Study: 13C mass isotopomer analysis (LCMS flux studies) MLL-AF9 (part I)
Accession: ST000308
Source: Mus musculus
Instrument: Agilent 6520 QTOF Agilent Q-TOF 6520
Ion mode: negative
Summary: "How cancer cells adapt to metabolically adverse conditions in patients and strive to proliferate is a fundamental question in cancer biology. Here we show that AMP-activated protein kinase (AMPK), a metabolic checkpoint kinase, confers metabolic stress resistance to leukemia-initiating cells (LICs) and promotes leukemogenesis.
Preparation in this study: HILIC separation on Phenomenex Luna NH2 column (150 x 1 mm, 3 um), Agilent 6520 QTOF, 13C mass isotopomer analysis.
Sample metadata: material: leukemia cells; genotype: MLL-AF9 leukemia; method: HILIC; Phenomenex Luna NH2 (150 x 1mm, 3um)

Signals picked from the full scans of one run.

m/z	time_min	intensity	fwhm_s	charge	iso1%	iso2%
162.836	13.33	2.6e3	15	-	-	-
367.240	13.33	2.3e3	13	-	-	-
276.928	13.33	1.8e3	12	-	-	-
174.987	13.33	1.6e3	14	-	-	-
136.936	13.33	1.5e3	19	-	-	-
521.108	13.35	5.2e3	71	-	-	-
161.839	13.35	1.4e3	9	-	-	-
431.177	13.35	1.3e3	43	-	-	-
199.803	13.35	1.3e3	108	-	-	-
331.104	13.37	2.9e3	10	-	-	-
141.016	13.37	2.5e3	39	-	-	-
388.133	13.37	2.2e3	10	-	-	-
637.215	13.38	2.0e3	32	-	-	-
772.000	13.40	1.8e3	11	1	32	83
276.048	13.40	1.6e3	16	-	-	-
515.151	13.40	1.5e3	73	-	-	-
579.050	13.40	1.5e3	5	-	-	-
576.494	13.40	1.5e3	33	-	-	-
328.044	13.42	2.5e3	10	-	-	-
390.129	13.42	1.5e3	14	-	-	-
736.032	13.42	1.4e3	9	-	-	-
562.033	13.42	1.4e3	9	-	-	-
787.531	13.43	3.1e3	301	-	-	-
470.251	13.43	2.5e3	17	1	38	-
598.011	13.43	1.8e3	10	-	-	-
778.018	13.43	1.6e3	11	-	-	-
444.230	13.43	1.4e3	31	-	-	-
780.021	13.43	1.3e3	10	-	-	-
260.023	13.45	3.3e3	12	-	-	-
515.278	13.45	1.7e3	34	-	-	-
517.269	13.45	1.5e3	44	-	-	-
529.289	13.45	1.4e3	7	-	-	-
428.025	13.47	4.0e3	8	-	-	-
399.051	13.47	2.4e3	72	-	-	-
376.120	13.47	1.9e3	9	-	-	-
503.270	13.47	1.5e3	35	-	-	-
276.052	13.47	1.5e3	11	-	-	-
174.990	13.47	1.4e3	7	-	-	-
487.100	13.48	5.3e3	8	1	23	-
547.090	13.48	2.3e3	13	-	-	-
465.147	13.48	1.9e3	22	-	-	-
317.095	13.48	1.8e3	14	-	-	-
489.273	13.48	1.6e3	16	-	-	-
596.997	13.48	1.5e3	10	-	-	-
327.031	13.50	3.1e3	56	-	-	-
388.130	13.50	2.5e3	71	-	-	-
271.151	13.52	2.3e3	12	-	-	-
389.123	13.52	1.5e3	24	-	-	-
271.102	13.53	3.0e3	14	-	-	-
445.132	13.53	1.7e3	43	-	-	-
304.062	13.53	1.5e3	20	-	-	-
423.091	13.53	1.4e3	32	-	-	-
918.336	13.53	1.4e3	9	1	67	-
1051.526	13.53	1.2e3	11	2	142	-
345.088	13.55	3.8e3	73	-	-	-
160.841	13.55	2.9e3	81	-	-	-
274.051	13.55	2.8e3	45	-	-	-
329.092	13.55	2.2e3	25	-	-	-
286.912	13.57	2.3e3	8	-	-	-
195.809	13.57	1.8e3	67	-	-	-
288.066	13.57	1.4e3	42	-	-	-
401.047	13.58	1.5e3	20	-	-	-
288.910	13.60	1.4e3	10	-	-	-
177.027	13.60	1.3e3	12	-	-	-
444.132	13.62	3.6e3	74	-	-	-
326.034	13.62	1.7e3	62	-	-	-
575.501	13.62	1.4e3	11	-	-	-
637.220	13.63	1.8e3	15	1	56	25
367.243	13.67	2.0e3	75	-	-	-
126.903	13.67	1.6e3	75	-	-	-
249.032	13.68	5.2e3	47	1	11	-
1107.536	13.68	1.4e3	28	2	70	-
579.075	13.72	1.5e3	41	1	52	-
390.127	13.72	1.3e3	7	-	-	-
347.093	13.73	2.2e3	54	-	-	-
174.954	13.75	1.8e3	53	-	-	-
389.120	13.75	1.4e3	31	-	-	-
198.953	13.77	2.1e3	40	-	-	-
465.141	13.77	2.0e3	9	-	-	-
197.806	13.77	2.0e3	64	-	-	-
235.179	13.80	1.3e3	90	-	-	-
210.932	13.82	4.7e3	43	-	-	-
162.838	13.82	2.7e3	71	-	-	-
694.893	13.82	2.3e3	9	1	36	-
214.913	13.82	2.1e3	41	-	-	-
317.095	13.82	1.5e3	46	-	-	-
378.132	13.83	3.8e3	9	1	18	-
234.922	13.83	2.4e3	40	-	-	-
712.881	13.83	1.4e3	9	2	88	-
805.985	13.85	2.4e3	6	-	-	-
957.969	13.85	2.3e3	70	-	-	-
981.019	13.85	2.2e3	150	1	21	-
136.935	13.85	2.2e3	43	-	-	-
372.133	13.85	1.4e3	60	-	-	-
336.897	13.87	5.1e3	38	-	-	-
286.911	13.87	3.6e3	35	-	-	-
335.901	13.87	1.4e3	32	-	-	-
154.946	13.88	5.9e3	44	-	-	-
253.048	13.88	3.0e3	9	-	-	-
513.291	13.88	1.6e3	41	-	-	-
